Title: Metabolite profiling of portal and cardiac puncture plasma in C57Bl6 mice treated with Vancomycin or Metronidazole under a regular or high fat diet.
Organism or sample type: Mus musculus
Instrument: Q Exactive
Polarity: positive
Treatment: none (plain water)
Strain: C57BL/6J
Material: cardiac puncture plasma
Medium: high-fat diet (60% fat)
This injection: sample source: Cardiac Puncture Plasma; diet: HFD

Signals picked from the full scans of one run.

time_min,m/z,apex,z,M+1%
2.35,113.034,2.5e5,-,-
2.35,257.050,1.9e5,-,-
2.36,342.064,1.5e6,1,10
2.36,276.178,7.5e5,1,14
2.36,128.045,6.6e5,-,-
2.36,139.074,6.4e5,1,11
2.36,276.128,3.3e5,-,-
2.36,171.050,3.3e5,-,-
2.36,210.111,2.0e5,-,-
2.36,198.148,5.6e5,1,11
2.36,325.037,1.8e5,-,-
2.37,191.105,4.9e5,1,12
2.38,216.158,5.5e5,-,-
2.38,242.210,5.9e5,1,18
2.38,242.173,2.5e5,-,-
2.39,102.091,2.4e5,-,-
2.39,169.132,1.7e5,-,-
2.39,361.136,1.4e6,1,19
2.39,174.050,1.1e6,-,-
2.39,203.076,1.0e6,-,-
2.39,302.230,4.6e5,-,-
2.40,149.026,8.0e5,-,-
2.40,171.148,7.0e5,-,-
2.40,160.071,1.8e5,-,-
2.40,212.090,3.4e5,1,13
2.41,172.132,1.4e6,1,10
2.41,217.055,1.2e6,1,7
2.41,269.184,3.0e5,-,-
2.44,202.143,3.3e5,-,-
2.44,219.021,1.7e5,-,-
2.44,288.215,7.1e5,1,15
2.44,137.070,2.6e5,-,-
2.44,286.210,2.4e5,-,-
2.45,184.132,3.4e5,-,-
2.45,223.987,3.6e5,-,-
2.47,682.121,2.5e5,-,-
2.49,332.252,4.0e5,-,-
2.49,683.127,2.4e5,-,-
2.49,173.164,2.0e5,-,-
2.49,114.029,4.5e5,-,-
2.49,372.125,2.1e5,-,-
2.49,258.095,1.8e5,-,-
2.50,274.199,5.9e5,1,16
2.51,216.194,1.3e6,1,13
2.51,86.096,4.0e5,-,-
2.52,170.117,1.0e6,-,-
2.52,188.127,4.5e5,1,13
2.52,461.855,1.9e5,-,-
2.53,258.058,2.1e6,-,-
2.54,251.183,3.8e5,-,-
2.54,259.061,2.5e5,-,-
2.55,157.035,2.3e5,-,-
2.55,463.853,1.9e5,-,-
2.56,242.173,2.2e5,-,-
2.58,171.075,8.3e5,-,-
2.59,319.126,1.8e5,-,-
2.60,132.101,2.1e6,-,-
2.60,288.079,1.9e5,-,-
2.60,260.184,1.7e5,1,14
2.60,156.101,9.0e5,1,10
2.60,177.090,7.6e5,1,13
2.60,288.198,1.0e6,-,-
2.60,151.005,8.0e5,-,-
2.60,295.046,2.4e5,-,-
2.62,128.106,2.5e5,-,-
2.62,299.146,2.5e5,-,-
2.63,244.062,1.8e5,-,-
2.64,247.053,7.7e5,-,-
2.64,135.080,2.5e5,-,-
2.65,223.025,6.3e5,-,-
2.65,468.386,1.8e5,1,36
2.67,193.142,8.6e5,1,10
2.67,228.158,1.8e5,1,14
2.67,165.075,1.8e5,-,-
2.69,190.125,4.8e5,-,-
2.69,784.659,2.6e5,-,-
2.70,117.090,1.7e5,-,-
2.72,194.080,1.5e6,-,-
2.72,200.127,2.6e5,-,-
2.72,342.042,1.9e5,-,-
2.73,135.101,3.3e5,-,-
2.78,259.187,3.2e5,-,-
2.79,219.075,4.2e5,-,-
2.79,273.096,3.9e5,-,-
2.79,260.076,3.2e5,-,-
2.79,263.104,2.9e5,1,18
2.79,74.060,4.1e5,-,-
2.80,174.111,4.4e5,1,10
2.80,174.050,2.7e6,-,-
2.80,234.086,1.2e6,1,13
2.80,199.143,1.8e5,-,-
2.81,131.533,2.7e5,-,-
2.81,144.981,2.6e5,-,-
2.81,111.020,1.8e5,-,-
2.81,166.052,1.8e5,-,-
2.83,186.111,2.0e5,-,-
2.85,294.138,6.0e5,-,-
2.85,700.566,2.5e5,-,-
2.85,201.101,2.1e5,-,-
2.85,229.096,1.7e5,1,26
